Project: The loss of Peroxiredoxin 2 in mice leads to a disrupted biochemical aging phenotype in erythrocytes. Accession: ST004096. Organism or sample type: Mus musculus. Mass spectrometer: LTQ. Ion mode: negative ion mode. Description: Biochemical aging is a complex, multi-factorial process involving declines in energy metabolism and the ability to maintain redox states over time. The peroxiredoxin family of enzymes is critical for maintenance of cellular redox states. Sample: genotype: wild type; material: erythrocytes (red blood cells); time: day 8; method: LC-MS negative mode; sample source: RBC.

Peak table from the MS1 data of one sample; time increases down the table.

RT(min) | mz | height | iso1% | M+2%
3.29 | 372.8 | 3.5e3 | - | -
3.29 | 240.1 | 2.8e3 | - | -
3.29 | 526.2 | 2.3e3 | 37 | -
3.29 | 296.3 | 1.4e3 | - | -
3.30 | 329.5 | 1.5e3 | - | -
3.31 | 539.8 | 1.6e3 | - | -
3.31 | 370.6 | 1.5e3 | - | -
3.31 | 216.2 | 1.4e3 | - | -
3.32 | 333.6 | 2.6e3 | - | -
3.32 | 266.6 | 1.9e3 | - | -
3.32 | 250.2 | 1.8e3 | - | -
3.32 | 598.1 | 1.5e3 | - | -
3.32 | 361.6 | 1.4e3 | - | -
3.32 | 501.9 | 1.3e3 | - | -
3.32 | 475.0 | 1.3e3 | - | -
3.32 | 245.0 | 5.6e3 | - | -
3.32 | 327.3 | 1.4e3 | - | -
3.34 | 271.2 | 3.3e3 | - | -
3.34 | 350.9 | 2.7e3 | - | -
3.35 | 302.2 | 1.4e3 | - | -
3.35 | 524.1 | 1.3e3 | - | -
3.35 | 208.1 | 6.6e3 | - | -
3.35 | 350.4 | 1.9e3 | - | -
3.35 | 325.2 | 1.4e3 | - | -
3.36 | 330.7 | 3.7e3 | 27 | -
3.37 | 252.1 | 6.5e3 | - | -
3.37 | 142.3 | 4.5e3 | - | -
3.37 | 430.1 | 2.0e3 | - | -
3.37 | 474.6 | 1.4e3 | - | -
3.38 | 372.4 | 2.1e3 | - | -
3.38 | 432.6 | 1.8e3 | - | -
3.38 | 338.4 | 1.6e3 | - | -
3.38 | 372.7 | 2.3e3 | - | -
3.38 | 442.2 | 1.5e3 | - | -
3.39 | 433.8 | 1.6e3 | - | -
3.39 | 522.9 | 1.5e3 | - | -
3.39 | 353.4 | 1.4e3 | - | -
3.39 | 381.3 | 1.3e3 | - | -
3.40 | 329.1 | 1.6e3 | - | -
3.40 | 576.3 | 1.6e3 | - | -
3.41 | 313.2 | 4.3e3 | - | -
3.41 | 417.4 | 1.9e3 | - | -
3.41 | 314.3 | 1.9e3 | - | -
3.41 | 309.1 | 1.8e3 | - | -
3.41 | 376.1 | 1.7e3 | - | -
3.41 | 328.0 | 1.4e3 | - | -
3.41 | 221.2 | 1.7e3 | - | -
3.41 | 265.1 | 1.7e3 | - | -
3.41 | 518.3 | 1.6e3 | - | -
3.41 | 340.5 | 1.5e3 | - | -
3.41 | 491.9 | 1.5e3 | 46 | -
3.41 | 413.0 | 1.3e3 | - | -
3.42 | 240.2 | 2.6e3 | - | -
3.42 | 373.8 | 1.5e3 | - | -
3.42 | 406.4 | 1.3e3 | - | -
3.42 | 668.2 | 1.3e3 | - | -
3.43 | 432.2 | 6.9e3 | 35 | 29
3.43 | 454.2 | 1.5e3 | - | -
3.43 | 287.1 | 1.3e3 | - | -
3.44 | 550.0 | 1.5e3 | - | -
3.44 | 482.5 | 1.3e3 | - | -
3.45 | 460.5 | 1.5e3 | - | -
3.45 | 342.9 | 1.4e3 | - | -
3.46 | 144.4 | 5.6e3 | - | -
3.46 | 328.6 | 2.7e3 | - | -
3.46 | 456.4 | 2.2e3 | - | -
3.46 | 301.0 | 2.1e3 | - | -
3.46 | 221.1 | 1.6e3 | - | -
3.46 | 338.8 | 1.5e3 | - | -
3.46 | 274.6 | 1.4e3 | - | -
3.47 | 154.2 | 4.7e3 | - | -
3.47 | 156.4 | 2.3e3 | - | -
3.47 | 488.3 | 1.5e3 | - | -
3.47 | 350.1 | 1.6e3 | - | -
3.47 | 326.5 | 1.5e3 | - | -
3.48 | 469.4 | 2.7e3 | - | -
3.48 | 396.5 | 1.5e3 | - | -
3.48 | 538.9 | 1.4e3 | - | -
3.49 | 333.2 | 1.7e3 | - | -
3.50 | 315.2 | 1.9e3 | - | -
3.50 | 327.4 | 1.6e3 | - | -
3.50 | 384.7 | 1.4e3 | - | -
3.51 | 431.3 | 2.0e3 | - | -
3.51 | 884.3 | 1.6e3 | 44 | -
3.51 | 372.6 | 2.8e3 | - | -
3.51 | 339.4 | 1.5e3 | - | -
3.51 | 415.2 | 1.4e3 | - | -
3.52 | 350.7 | 2.6e3 | 32 | -
3.52 | 496.5 | 1.7e3 | 39 | -
3.52 | 459.4 | 1.5e3 | - | -
3.52 | 603.0 | 1.3e3 | - | -
3.53 | 228.2 | 3.9e3 | - | -
3.53 | 314.2 | 2.1e3 | - | -
3.53 | 501.7 | 1.5e3 | - | -
3.53 | 324.6 | 1.4e3 | - | -
3.54 | 313.2 | 3.3e3 | - | -
3.54 | 503.4 | 2.0e3 | - | -
3.54 | 434.1 | 1.9e3 | - | -
3.54 | 404.5 | 1.7e3 | - | -
3.54 | 301.2 | 1.5e3 | - | -
3.54 | 500.0 | 1.4e3 | - | -
3.54 | 516.7 | 1.3e3 | - | -
3.54 | 310.5 | 1.3e3 | - | -
3.54 | 363.7 | 3.3e3 | - | -
3.54 | 194.2 | 3.0e3 | - | -
3.54 | 441.3 | 2.8e3 | - | -
3.54 | 368.4 | 1.6e3 | - | -
3.54 | 436.8 | 1.4e3 | - | -
3.54 | 352.8 | 1.3e3 | - | -
3.55 | 373.6 | 1.7e3 | - | -
3.55 | 398.7 | 1.6e3 | - | -
3.55 | 426.6 | 1.4e3 | - | -
3.56 | 202.3 | 4.7e3 | - | -
3.56 | 286.5 | 3.1e3 | - | -
3.56 | 501.0 | 2.2e3 | - | -
3.56 | 443.1 | 1.6e3 | - | -
3.56 | 343.1 | 1.4e3 | - | -
3.56 | 450.8 | 1.3e3 | - | -
3.57 | 206.2 | 1.9e3 | - | -
3.57 | 502.5 | 1.4e3 | - | -
3.57 | 418.5 | 2.5e3 | - | -
3.57 | 327.9 | 1.7e3 | - | -
3.57 | 446.4 | 1.6e3 | - | -
3.57 | 300.3 | 1.6e3 | - | -
3.57 | 435.1 | 1.3e3 | - | -
3.57 | 238.2 | 1.3e3 | - | -
3.58 | 221.1 | 3.7e3 | - | -
3.58 | 440.5 | 3.0e3 | - | -
3.58 | 386.7 | 1.8e3 | - | -
3.58 | 266.1 | 1.4e3 | - | -
3.59 | 370.5 | 2.0e3 | - | -
3.59 | 326.1 | 1.9e3 | - | -
3.59 | 463.9 | 1.6e3 | - | -
3.59 | 520.6 | 1.3e3 | - | -
3.60 | 455.9 | 2.0e3 | - | -
3.60 | 492.4 | 1.5e3 | - | -
3.60 | 538.9 | 1.4e3 | - | -
3.60 | 268.2 | 1.4e3 | - | -
3.60 | 469.2 | 4.5e3 | - | -
3.60 | 479.6 | 1.8e3 | - | -
3.60 | 296.4 | 1.6e3 | - | -
3.60 | 302.2 | 1.6e3 | - | -
3.61 | 242.1 | 5.0e3 | - | -
3.61 | 264.3 | 2.2e3 | - | -
3.61 | 280.3 | 2.0e3 | - | -
3.61 | 373.6 | 1.5e3 | - | -
3.61 | 695.3 | 1.3e3 | - | -
3.61 | 561.3 | 1.3e3 | - | -
3.62 | 372.7 | 3.4e3 | - | -
3.63 | 513.0 | 3.9e3 | 29 | -
3.63 | 293.2 | 2.8e3 | - | -
3.63 | 329.6 | 2.2e3 | - | -
3.63 | 303.5 | 2.1e3 | - | -
3.63 | 402.3 | 1.5e3 | - | -
3.63 | 423.8 | 1.3e3 | - | -
3.63 | 546.7 | 1.3e3 | - | -
3.63 | 156.4 | 2.7e3 | - | -
3.63 | 363.2 | 2.2e3 | - | -
3.63 | 518.3 | 1.7e3 | - | -
3.63 | 340.8 | 1.4e3 | - | -
3.64 | 224.1 | 2.9e3 | - | -
3.64 | 272.5 | 2.3e3 | - | -
3.64 | 524.3 | 2.1e3 | 44 | -
3.64 | 387.2 | 1.8e3 | - | -
3.64 | 476.5 | 1.8e3 | - | -
3.64 | 490.4 | 1.6e3 | - | -
3.64 | 343.1 | 1.5e3 | - | -
3.64 | 545.6 | 1.5e3 | - | -
3.64 | 321.8 | 1.5e3 | - | -
3.65 | 144.3 | 7.6e3 | - | -
3.65 | 246.1 | 2.1e3 | - | -
3.65 | 259.0 | 1.9e3 | - | -
3.65 | 480.8 | 1.7e3 | - | -
3.66 | 325.2 | 5.0e3 | 32 | -
3.66 | 266.5 | 2.5e3 | - | -
3.66 | 439.8 | 2.0e3 | - | -
3.66 | 459.6 | 1.5e3 | - | -
3.66 | 328.7 | 3.6e3 | - | -
3.66 | 381.6 | 1.6e3 | - | -
3.66 | 402.9 | 1.4e3 | - | -
3.66 | 463.5 | 1.4e3 | - | -
3.67 | 365.4 | 1.9e3 | - | -
3.67 | 390.0 | 1.4e3 | - | -
3.67 | 276.1 | 1.4e3 | - | -
3.68 | 286.6 | 2.5e3 | - | -
3.68 | 327.0 | 2.4e3 | - | -
3.68 | 474.8 | 1.7e3 | - | -
3.68 | 345.3 | 1.6e3 | - | -
3.69 | 350.6 | 3.1e3 | - | -
3.69 | 415.2 | 1.8e3 | - | -
3.69 | 331.2 | 1.6e3 | - | -
3.69 | 517.7 | 1.5e3 | - | -
3.69 | 429.7 | 1.4e3 | - | -
3.69 | 540.5 | 1.3e3 | - | -
3.69 | 398.7 | 1.3e3 | - | -
3.69 | 336.9 | 2.2e3 | - | -
3.69 | 328.1 | 1.4e3 | - | -
3.69 | 468.5 | 1.3e3 | - | -
3.70 | 394.8 | 1.7e3 | - | -
3.70 | 470.2 | 1.7e3 | - | -
3.70 | 451.7 | 1.4e3 | - | -
3.70 | 444.6 | 1.3e3 | - | -
3.70 | 458.8 | 1.3e3 | - | -
3.70 | 420.6 | 1.3e3 | - | -
3.71 | 333.6 | 2.5e3 | - | -
3.71 | 396.6 | 1.7e3 | - | -
3.71 | 504.9 | 1.4e3 | - | -
3.72 | 326.8 | 2.1e3 | - | -
3.72 | 502.7 | 1.8e3 | - | -
3.72 | 442.1 | 1.3e3 | - | -
3.72 | 312.9 | 3.1e3 | - | -
3.72 | 456.7 | 1.9e3 | - | -
3.72 | 308.4 | 1.4e3 | - | -
3.72 | 441.6 | 1.4e3 | - | -
3.73 | 417.9 | 2.0e3 | - | -
3.73 | 523.5 | 1.3e3 | - | -
3.74 | 247.0 | 2.2e3 | - | -
3.74 | 335.5 | 1.4e3 | - | -
3.74 | 424.5 | 1.3e3 | - | -
3.75 | 390.8 | 1.6e3 | - | -
3.75 | 676.9 | 1.5e3 | - | -
3.75 | 263.1 | 1.4e3 | - | -
3.75 | 385.1 | 1.4e3 | - | -
3.76 | 446.7 | 2.7e3 | - | -
3.76 | 396.1 | 1.9e3 | - | -
3.76 | 447.6 | 1.9e3 | - | -
3.76 | 512.5 | 1.3e3 | - | -
3.76 | 280.7 | 3.2e3 | - | -
3.76 | 210.1 | 2.6e3 | - | -
3.76 | 493.4 | 1.7e3 | - | -
3.76 | 262.4 | 1.3e3 | - | -
3.77 | 350.0 | 1.3e3 | - | -
3.78 | 500.4 | 1.6e3 | - | -
3.78 | 286.2 | 1.5e3 | - | -
3.78 | 380.1 | 1.3e3 | - | -
3.79 | 300.5 | 2.8e3 | - | -
3.79 | 362.4 | 1.7e3 | - | -
3.79 | 384.7 | 1.5e3 | - | -
3.79 | 612.7 | 1.5e3 | - | -
3.79 | 448.6 | 1.5e3 | - | -
3.79 | 611.5 | 1.4e3 | - | -
3.79 | 301.1 | 4.7e3 | - | -
3.79 | 417.8 | 2.4e3 | - | -
3.79 | 455.7 | 1.9e3 | - | -
3.79 | 480.6 | 1.8e3 | - | -
3.79 | 519.3 | 1.5e3 | - | -
3.79 | 414.5 | 1.4e3 | - | -
3.79 | 427.4 | 1.3e3 | - | -
3.80 | 454.5 | 1.7e3 | - | -
3.80 | 426.7 | 1.7e3 | - | -
3.80 | 327.3 | 1.6e3 | - | -
3.81 | 204.1 | 4.3e3 | - | -
3.81 | 435.5 | 2.1e3 | - | -
3.81 | 302.3 | 1.9e3 | - | -
3.81 | 400.2 | 1.9e3 | - | -
3.81 | 362.8 | 1.7e3 | - | -
3.81 | 372.1 | 1.6e3 | - | -
3.81 | 492.8 | 1.3e3 | - | -
3.82 | 250.3 | 2.4e3 | - | -
3.82 | 601.4 | 1.9e3 | - | -
3.82 | 326.3 | 1.9e3 | - | -
3.82 | 460.7 | 1.7e3 | - | -
3.82 | 573.6 | 1.3e3 | - | -
3.82 | 140.2 | 2.3e3 | - | -
3.82 | 430.6 | 1.7e3 | - | -
3.82 | 343.7 | 1.6e3 | - | -
3.82 | 471.5 | 1.6e3 | - | -
3.82 | 355.9 | 1.3e3 | - | -
3.83 | 339.0 | 1.8e3 | - | -
3.83 | 577.0 | 1.8e3 | - | -
3.83 | 480.0 | 1.5e3 | - | -
3.83 | 371.3 | 1.4e3 | - | -
3.83 | 397.7 | 1.4e3 | - | -
3.84 | 325.1 | 2.3e3 | - | -
3.84 | 249.2 | 1.7e3 | - | -
3.84 | 456.1 | 1.7e3 | - | -
3.84 | 402.8 | 1.4e3 | - | -
3.84 | 489.4 | 1.4e3 | - | -
3.84 | 728.0 | 1.4e3 | - | -
3.85 | 286.9 | 2.6e3 | - | -
3.85 | 484.7 | 1.7e3 | - | -
3.85 | 467.9 | 1.5e3 | - | -
3.85 | 314.5 | 2.1e3 | - | -
3.85 | 518.4 | 1.4e3 | - | -
3.85 | 386.6 | 1.3e3 | - | -
3.86 | 418.4 | 3.8e3 | 30 | -
3.86 | 715.5 | 1.6e3 | - | -
3.86 | 367.5 | 1.5e3 | - | -
3.87 | 333.7 | 3.2e3 | - | -
3.87 | 499.8 | 1.8e3 | - | -
3.87 | 366.4 | 1.8e3 | - | -
3.87 | 592.3 | 1.7e3 | - | -
3.87 | 291.2 | 1.6e3 | - | -
3.87 | 353.8 | 1.5e3 | - | -
3.87 | 289.1 | 1.3e3 | - | -
3.88 | 224.1 | 1.7e3 | - | -
3.88 | 327.8 | 1.5e3 | - | -
3.88 | 315.4 | 1.4e3 | - | -
3.88 | 504.0 | 1.4e3 | - | -
3.88 | 413.9 | 1.3e3 | - | -
3.88 | 440.0 | 2.3e3 | - | -
3.88 | 424.7 | 1.9e3 | - | -
3.88 | 468.8 | 1.8e3 | - | -
3.88 | 392.5 | 1.4e3 | - | -
3.89 | 313.1 | 4.1e3 | - | -
3.89 | 412.7 | 2.1e3 | - | -
3.89 | 555.4 | 1.4e3 | - | -
3.89 | 368.7 | 1.3e3 | - | -
3.90 | 156.2 | 2.1e3 | - | -
3.90 | 461.2 | 1.4e3 | - | -
3.91 | 350.6 | 3.1e3 | - | -
3.91 | 343.1 | 2.1e3 | - | -
3.91 | 385.4 | 1.4e3 | - | -
3.91 | 388.4 | 1.4e3 | - | -
3.91 | 502.4 | 2.0e3 | 52 | -
3.91 | 415.6 | 1.5e3 | - | -
3.91 | 651.3 | 1.4e3 | - | -
3.91 | 382.8 | 1.4e3 | - | -
3.91 | 356.0 | 1.4e3 | - | -
3.91 | 452.4 | 1.4e3 | - | -
3.92 | 272.5 | 2.3e3 | - | -
3.92 | 431.5 | 1.5e3 | - | -
3.92 | 524.9 | 1.5e3 | - | -
3.92 | 546.6 | 1.4e3 | - | -
3.92 | 490.5 | 1.3e3 | - | -
3.92 | 556.9 | 1.3e3 | - | -
3.93 | 331.2 | 2.6e3 | - | -
3.93 | 454.8 | 2.1e3 | - | -
3.93 | 448.3 | 1.6e3 | - | -
3.93 | 434.7 | 1.4e3 | - | -
3.93 | 449.3 | 1.3e3 | - | -
3.94 | 303.2 | 2.2e3 | - | -
3.94 | 345.9 | 1.4e3 | - | -
3.94 | 325.5 | 1.3e3 | - | -
3.94 | 202.3 | 5.3e3 | - | -
3.94 | 436.8 | 1.5e3 | - | -
3.94 | 698.9 | 1.3e3 | - | -
3.95 | 144.3 | 5.6e3 | - | -
3.95 | 196.1 | 2.6e3 | - | -
3.95 | 478.5 | 1.7e3 | - | -
3.95 | 398.7 | 1.7e3 | - | -
3.95 | 401.6 | 1.5e3 | - | -
3.95 | 414.4 | 1.5e3 | - | -
3.96 | 345.0 | 3.6e3 | - | -
3.96 | 333.5 | 2.7e3 | - | -
3.96 | 300.4 | 1.8e3 | - | -
3.96 | 305.1 | 1.4e3 | - | -
3.97 | 298.2 | 6.2e3 | - | -
3.97 | 327.2 | 1.8e3 | - | -
3.97 | 341.9 | 1.4e3 | - | -
3.97 | 348.2 | 1.3e3 | - | -
3.97 | 422.7 | 1.3e3 | - | -
3.98 | 493.5 | 2.6e3 | - | -
3.98 | 339.4 | 2.1e3 | - | -
3.98 | 365.2 | 1.7e3 | - | -
3.98 | 502.8 | 1.4e3 | - | -
3.98 | 542.3 | 1.3e3 | - | -
3.98 | 624.5 | 1.3e3 | 51 | -
3.98 | 341.2 | 2.1e3 | - | -
3.98 | 326.2 | 1.8e3 | - | -
3.98 | 414.9 | 1.8e3 | - | -
3.98 | 498.4 | 1.5e3 | - | -
3.98 | 449.9 | 1.4e3 | - | -
3.98 | 493.2 | 1.3e3 | - | -
3.99 | 418.0 | 2.7e3 | - | -
3.99 | 310.5 | 1.9e3 | - | -
3.99 | 328.2 | 1.8e3 | - | -
3.99 | 496.9 | 1.7e3 | - | -
3.99 | 388.0 | 1.6e3 | - | -
3.99 | 451.1 | 1.5e3 | - | -
3.99 | 637.2 | 1.5e3 | - | -
3.99 | 342.5 | 1.4e3 | - | -
3.99 | 486.9 | 1.4e3 | - | -
4.00 | 400.2 | 2.1e3 | - | -
4.00 | 443.2 | 1.6e3 | - | -
4.00 | 452.9 | 1.6e3 | - | -
4.00 | 384.5 | 1.5e3 | - | -
4.00 | 466.5 | 1.4e3 | - | -
4.00 | 381.2 | 1.4e3 | - | -
4.00 | 481.1 | 1.3e3 | - | -
4.01 | 228.3 | 5.0e3 | - | -
4.01 | 259.2 | 4.1e3 | - | -
4.01 | 454.4 | 1.7e3 | - | -
4.01 | 476.6 | 1.7e3 | - | -
4.01 | 612.9 | 1.6e3 | - | -
4.01 | 500.5 | 1.5e3 | - | -
4.01 | 302.3 | 1.3e3 | - | -
4.01 | 399.0 | 2.2e3 | - | -
4.01 | 303.4 | 2.2e3 | - | -
4.01 | 395.8 | 1.6e3 | - | -
4.01 | 474.6 | 1.4e3 | - | -
4.02 | 252.1 | 3.3e3 | - | -
4.02 | 335.4 | 1.6e3 | - | -
4.02 | 407.7 | 1.3e3 | - | -
4.02 | 403.0 | 1.3e3 | - | -
4.02 | 406.8 | 1.3e3 | - | -
4.03 | 313.2 | 9.9e3 | - | -
4.03 | 206.5 | 3.0e3 | - | -
4.03 | 301.1 | 2.8e3 | - | -
4.03 | 370.6 | 2.6e3 | - | -
